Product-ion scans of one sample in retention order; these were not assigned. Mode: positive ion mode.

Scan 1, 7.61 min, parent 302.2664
121.0964=10
140.9806=8
148.9282=12
151.1039=9
170.0223=8
172.8558=18
190.8659=11
199.8551=9
204.9323=12
241.2125=100
242.2164=13
242.2436=9
256.2600=27
284.2571=10

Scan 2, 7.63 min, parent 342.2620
121.0960=14
125.0891=12
135.1101=19
139.1061=13
145.0958=13
149.1278=13
154.1165=13
155.1015=18
165.1234=12
168.1336=13
177.1207=12
194.9351=16
240.2284=100
241.2314=18

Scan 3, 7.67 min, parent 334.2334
149.1268=50
155.1020=52
164.8675=48
166.8957=46
196.0394=46
226.0508=42
227.1948=64
231.1810=44
251.2314=51
254.8648=92
277.8340=100
279.1275=74
293.1499=39
334.2332=49

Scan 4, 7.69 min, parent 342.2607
121.0955=10
133.0954=12
135.1116=11
151.1064=17
152.1011=10
154.1169=13
159.1110=15
163.1070=18
172.1284=15
227.1956=10
240.2285=100
241.2304=11
243.2070=16
261.2188=11

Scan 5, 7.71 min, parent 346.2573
121.0952=16
135.1098=13
137.0898=11
141.0856=12
149.0897=14
172.8562=23
183.1330=14
219.1700=39
227.1959=41
240.2279=100
241.2321=19
262.1377=14
276.1534=35
308.2907=14

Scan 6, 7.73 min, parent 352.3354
143.1186=23
157.1349=24
185.1665=32
213.1981=34
236.1220=37
241.2310=36
275.1968=64
292.2245=39
293.2076=58
311.3097=98
312.3123=29
329.3208=100
330.3241=22
350.2280=60

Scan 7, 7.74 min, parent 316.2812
121.0962=31
125.0893=30
133.0950=52
135.9201=23
149.1265=32
154.9959=36
160.9052=23
181.0100=30
219.1700=100
255.2291=31
256.2591=39
257.2644=25
268.2625=51
269.2672=35

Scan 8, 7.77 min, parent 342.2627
121.0957=37
133.0955=15
142.1174=19
147.1112=17
149.1273=16
154.1167=26
155.0102=15
155.1009=18
159.1105=23
163.1057=26
175.1421=16
183.1319=14
240.2281=100
261.2156=14

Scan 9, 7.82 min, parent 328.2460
119.0800=44
133.0950=100
135.1105=51
137.0902=45
139.1058=50
155.1009=61
163.1046=48
165.1222=59
172.8566=58
179.1386=82
181.1529=50
209.1471=49
247.2003=67
249.2207=48

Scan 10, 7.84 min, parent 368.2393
121.0591=41
137.1023=44
154.9967=46
169.0122=48
185.8867=72
194.1093=65
200.8641=42
222.1045=47
235.1159=43
244.1528=56
268.2612=88
275.1968=66
293.2077=44
308.2927=100

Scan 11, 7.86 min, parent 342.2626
125.0900=22
133.0958=33
135.0739=22
151.1055=21
154.1180=27
165.0863=20
170.1133=33
170.8613=19
204.9322=26
226.2477=21
240.2274=100
247.2016=31
275.1964=22
340.3531=20

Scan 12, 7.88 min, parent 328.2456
121.0961=72
123.0743=77
131.0794=65
141.0853=65
149.0901=81
155.1009=79
157.0959=59
163.1063=72
165.1213=72
167.1382=100
175.1427=78
177.1213=61
179.1378=99
277.2124=70

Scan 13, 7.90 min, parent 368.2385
151.0907=35
169.0131=20
175.9981=20
194.1092=69
206.1097=57
207.9669=26
238.2135=21
252.1160=40
268.2598=100
269.2637=21
308.2931=75
309.2966=32
324.3237=27
334.2337=25

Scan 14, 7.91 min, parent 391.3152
119.0790=16
133.0799=17
133.9232=23
139.9565=18
149.0172=100
149.0906=16
149.1294=15
171.0047=16
182.9537=18
222.1422=26
261.2192=18
291.1895=16
347.1950=18
389.2935=27

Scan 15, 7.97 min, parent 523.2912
171.1459=19
172.1282=23
194.1101=100
197.0448=25
227.0578=29
272.2906=27
277.2136=54
334.2353=18
336.2484=31
338.2651=30
340.2414=23
350.2292=61
358.2503=20
359.2066=19

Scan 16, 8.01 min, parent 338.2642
121.0954=38
135.1102=43
142.1171=30
149.0907=28
149.1261=33
155.1000=32
159.1122=28
165.0852=33
240.2289=100
280.2607=39
295.2710=29
323.2380=40
336.2463=30
338.2645=99

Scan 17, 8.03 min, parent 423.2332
149.0186=14
155.1022=16
169.0111=15
169.9971=14
195.0952=34
229.1416=15
240.0270=16
242.0419=17
251.1221=47
252.1209=17
324.0894=20
325.2700=22
376.2580=23
423.2358=100

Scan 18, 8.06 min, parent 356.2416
121.0948=33
123.0737=32
133.0957=43
147.1105=35
155.1019=38
163.1071=39
169.1163=38
181.0811=39
193.1522=35
203.1758=32
247.2012=51
265.2128=34
275.1993=100
293.2076=57

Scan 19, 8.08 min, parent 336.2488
149.0901=31
171.1108=38
173.9126=31
194.1114=75
196.0916=30
218.0026=33
224.0661=30
227.1982=36
235.1649=36
237.8663=30
242.0424=32
263.8280=37
293.1692=33
336.2492=100

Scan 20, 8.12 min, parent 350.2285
119.0806=33
125.0895=40
154.1165=44
154.9974=45
161.0908=35
172.8564=100
190.8667=63
194.1091=63
200.8663=74
221.1239=36
227.1978=42
234.1053=41
236.1203=79
248.1242=61

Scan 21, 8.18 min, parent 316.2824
121.0953=72
123.1113=30
133.0944=65
135.1099=43
147.1107=41
155.1014=51
155.1372=33
163.1415=34
169.1539=30
175.1422=48
219.1703=77
254.2817=70
255.2286=100
298.3076=99

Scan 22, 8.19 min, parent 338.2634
119.0785=67
121.0955=65
131.0783=44
137.0895=55
159.1121=45
161.0898=39
163.1076=41
172.8558=46
183.0291=46
187.8665=39
190.8683=45
196.0600=53
240.2278=77
336.2482=100

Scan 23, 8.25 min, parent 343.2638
125.0895=31
133.0945=22
141.0851=100
142.0886=15
152.1014=18
153.0857=16
155.1002=30
158.1119=33
170.1127=19
172.1281=14
190.8677=17
240.2284=65
255.2307=22
325.2530=14

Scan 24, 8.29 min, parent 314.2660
121.0953=39
131.0799=18
133.0944=25
135.1109=36
149.0892=19
155.1004=25
159.0150=43
161.1281=21
172.1288=19
173.1255=22
219.1690=19
243.2053=26
255.2287=19
296.2914=100

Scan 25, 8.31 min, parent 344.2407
119.0787=23
141.0848=54
142.1168=27
147.1108=26
154.1165=23
155.1011=38
170.1116=23
227.1422=29
240.2290=100
241.2335=22
255.2272=26
261.2206=23
283.2610=21
325.2548=24

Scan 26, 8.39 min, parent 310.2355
206.1101=27
215.0784=44
247.2028=35
261.2182=39
275.1982=47
277.2136=66
279.2291=85
292.2241=21
293.2087=100
294.2119=20
295.2231=31
296.2553=21
308.2190=25
310.2333=23

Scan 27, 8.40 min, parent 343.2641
121.0961=9
128.1014=13
139.0700=24
142.1167=12
149.1269=10
155.1010=27
156.0965=10
159.1104=13
240.2281=59
241.2305=13
261.2177=9
269.1899=10
296.2915=100
297.2958=31

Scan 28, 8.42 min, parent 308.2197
133.0947=13
135.1110=14
145.0957=12
149.0907=12
155.1008=18
159.0154=24
159.1113=12
163.1064=50
165.1214=41
179.1378=11
181.1175=32
247.2016=100
248.2046=19
275.1971=17

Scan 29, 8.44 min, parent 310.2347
135.1107=21
145.0956=12
149.0909=15
155.1014=18
159.0152=25
163.1061=43
165.0861=23
165.1215=43
179.1013=25
181.1172=27
191.1380=13
247.2022=100
248.2050=15
275.1973=22

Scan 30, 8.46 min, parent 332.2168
155.1012=40
156.1037=8
172.1279=13
215.0784=9
259.2022=9
261.2181=11
277.2128=41
278.2168=13
279.2286=12
294.2386=23
295.2422=10
330.2017=16
330.2996=10
332.2173=100

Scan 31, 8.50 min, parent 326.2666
119.0798=49
121.0952=51
133.0948=100
137.0898=53
139.0682=44
145.0943=40
147.1112=66
149.1261=42
151.1051=42
156.0959=55
161.1267=63
165.1229=40
175.1424=52
179.1377=63

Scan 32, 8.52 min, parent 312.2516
121.0974=18
147.1119=16
149.0901=22
151.1064=29
155.1022=17
159.0151=57
163.1065=25
165.1219=48
169.1180=34
179.1371=24
193.1540=19
247.2024=100
255.2289=17
293.2082=22

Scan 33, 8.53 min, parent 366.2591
159.1122=17
159.9777=18
165.0860=20
170.1118=17
194.1085=41
212.8643=14
244.0905=13
244.7882=14
254.0451=15
262.7978=16
268.2603=37
318.2369=17
320.2531=100
324.3236=58

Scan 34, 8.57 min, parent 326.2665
119.0795=60
121.0960=57
133.0957=84
135.1095=51
147.1107=54
149.1268=49
151.1066=40
161.1274=80
165.1226=60
175.1432=43
179.1385=100
219.2071=44
247.2021=70
282.2751=73

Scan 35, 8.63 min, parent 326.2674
121.0951=59
123.1108=27
133.0946=100
135.1120=44
137.0905=39
139.1060=28
147.1113=63
149.0902=36
151.1051=30
162.8279=34
165.1212=32
175.1421=32
179.1374=64
215.8849=44

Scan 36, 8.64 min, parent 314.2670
135.0745=34
145.0949=28
147.1107=20
149.1258=22
155.1008=32
159.0150=50
169.1165=30
179.1383=30
183.1328=39
219.1703=38
247.2013=100
248.2055=71
255.2292=43
277.2115=26

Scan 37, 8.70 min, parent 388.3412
135.1112=33
147.1108=33
149.0176=62
165.1212=17
179.1755=23
245.2225=66
253.2470=25
263.2340=50
264.2361=33
280.2598=47
281.9708=17
283.2597=100
284.2624=31
326.3010=19

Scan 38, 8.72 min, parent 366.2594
154.1170=5
176.1378=4
178.9595=4
193.8292=4
194.1109=8
253.9940=4
268.2606=8
280.1479=4
318.2381=6
320.2543=100
321.2580=21
322.2587=10
324.3235=14
366.2585=16

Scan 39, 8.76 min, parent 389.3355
137.1269=33
147.1106=25
149.0175=69
155.1007=29
163.1427=30
175.1423=58
221.2216=34
245.2233=78
246.2256=50
263.2333=100
280.2611=66
283.2596=89
284.2619=27
337.2184=31

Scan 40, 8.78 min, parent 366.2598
178.9592=4
180.9754=3
182.9540=5
194.1109=5
196.9716=3
214.9828=3
253.9946=2
268.2589=3
309.2756=3
320.2538=100
321.2576=23
322.2611=4
324.3235=11
366.2604=11

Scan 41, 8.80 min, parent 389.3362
123.1111=19
133.0955=17
154.9974=20
180.9747=28
219.2053=18
242.0412=21
245.2223=100
246.2268=28
263.2346=62
269.2443=17
280.2619=33
283.2614=57
284.2608=19
324.3222=20

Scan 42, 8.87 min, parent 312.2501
121.0962=13
131.0794=11
133.0949=12
135.0744=11
145.0954=16
149.0898=28
151.1052=11
169.1165=12
173.1280=12
179.1378=24
247.2027=100
248.2064=15
255.2300=24
275.1983=14

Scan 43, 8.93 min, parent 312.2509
121.0958=16
131.0794=11
133.0961=13
147.0745=10
147.1118=14
149.0904=15
155.1008=14
165.1220=20
179.1373=20
193.1545=17
247.2015=100
248.2048=16
255.2292=25
268.2956=13

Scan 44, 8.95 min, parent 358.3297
121.0952=11
133.0954=10
135.1109=10
139.1060=9
147.1103=16
149.1270=11
151.1055=13
153.1216=9
233.2257=11
280.2582=10
293.2117=11
297.2758=100
298.2791=12
324.3602=9

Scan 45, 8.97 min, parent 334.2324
109.0952=17
154.9976=13
155.1001=16
166.8958=16
211.8224=12
212.8766=13
220.1267=26
240.2644=100
241.2682=16
254.8643=19
277.8351=26
285.8488=17
332.3296=39
334.2346=21

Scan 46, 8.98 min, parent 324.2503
119.0794=71
121.0954=68
123.1116=67
133.0949=100
135.1106=51
137.0906=64
147.1107=91
149.1264=50
161.1273=89
163.1439=50
175.1421=83
219.2056=45
245.2240=52
291.1932=46

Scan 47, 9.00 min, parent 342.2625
121.0956=80
123.1109=34
131.0797=32
135.1108=77
147.1106=33
149.1267=46
155.1015=33
159.1113=38
161.1268=37
163.1427=41
167.1375=41
240.2294=56
283.2611=100
340.3548=53

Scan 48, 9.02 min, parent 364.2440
151.0911=1
194.1099=1
196.9710=1
262.2206=1
280.2322=1
280.2598=1
316.2224=1
318.2378=5
319.2407=1
320.2538=4
321.2567=1
327.2683=1
362.2296=1
364.2442=100

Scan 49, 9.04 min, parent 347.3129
133.0952=23
147.1122=21
155.1011=24
161.1269=32
172.8572=20
189.1587=19
190.8687=23
200.8646=21
212.8750=20
240.2288=20
241.2314=21
263.2343=20
283.2603=100
284.2650=25

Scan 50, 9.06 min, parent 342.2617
121.0956=53
133.0950=39
135.1109=63
147.1107=31
149.1264=32
151.1061=32
155.1015=35
173.1265=34
240.2286=38
243.2063=33
261.2177=49
283.2593=100
284.2620=32
340.3554=41

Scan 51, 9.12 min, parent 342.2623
121.0958=93
133.0946=46
135.1108=85
147.1110=55
149.1274=54
155.1011=64
159.1114=57
163.1421=51
219.2059=59
240.2282=81
243.2065=71
261.2173=60
283.2598=100
340.3557=54

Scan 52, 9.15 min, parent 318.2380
135.1108=38
145.0951=23
154.9971=23
155.9889=27
157.9856=28
158.0041=36
161.1264=34
169.1174=34
170.1202=29
183.9949=45
190.9294=23
203.1409=23
219.1698=64
255.2282=100

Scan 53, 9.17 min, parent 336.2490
154.1157=3
161.1275=2
165.1216=3
220.1265=100
221.1296=15
234.1442=4
278.2468=3
295.2716=4
336.2498=3

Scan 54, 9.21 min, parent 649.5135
151.0921=8
180.0939=7
220.1266=94
221.1300=9
279.2286=9
296.2566=9
318.2381=61
319.2419=15
334.2327=19
336.2489=100
337.2520=22
338.2285=6
350.2278=6
352.2437=10

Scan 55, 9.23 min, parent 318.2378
135.1092=19
147.1103=25
154.9961=20
155.1008=48
169.1168=31
170.0057=21
170.9916=19
190.9280=20
208.9390=23
219.1705=96
226.0467=24
255.2286=94
270.2397=19
318.2364=100

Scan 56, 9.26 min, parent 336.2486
121.0957=4
154.1172=7
161.1269=4
194.1098=5
206.1094=5
215.1232=4
220.1264=100
221.1295=18
234.1406=4
261.2173=5
278.2455=24
279.2469=4
295.2705=29
296.2761=4

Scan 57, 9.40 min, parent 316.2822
116.0646=5
119.0794=3
121.0952=4
133.9243=3
147.1108=3
155.1012=4
172.1275=3
219.1692=8
235.8458=3
254.2444=6
255.2283=100
256.2322=16
298.2711=29
299.2765=5

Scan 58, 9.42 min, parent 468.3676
141.9521=24
142.1532=29
155.1001=43
170.1125=64
175.1422=25
245.2230=70
247.2370=25
263.2333=92
279.2295=29
280.2599=62
282.2764=100
283.2787=34
335.1877=27
351.1845=30

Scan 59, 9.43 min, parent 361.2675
133.0954=32
135.1112=34
137.0896=40
154.9963=29
155.1008=44
163.1067=31
225.0395=41
227.0546=24
243.2059=24
283.2590=43
318.2390=100
320.2538=34
358.3442=89
359.3483=31

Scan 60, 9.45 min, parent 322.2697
121.0953=32
133.0953=40
147.1111=41
149.1257=22
154.1154=21
155.1005=22
161.1283=32
177.0849=19
186.2164=100
190.9280=19
215.8845=56
219.2059=19
230.8602=22
245.2201=18

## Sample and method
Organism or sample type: Aspergillus niger
Mass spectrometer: impact II
Study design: Aspergillus niger ATCC 1015 was grown in three different media (YPD, AF6 and EG:JM) to compare its metabolite profiles.
This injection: strain: ATCC 1015; medium: EG:JM
Study: Aspergillus niger ATCC 1015 in different media
Keywords: Aspergillus niger ATCC 1015, Aspergillus
MassIVE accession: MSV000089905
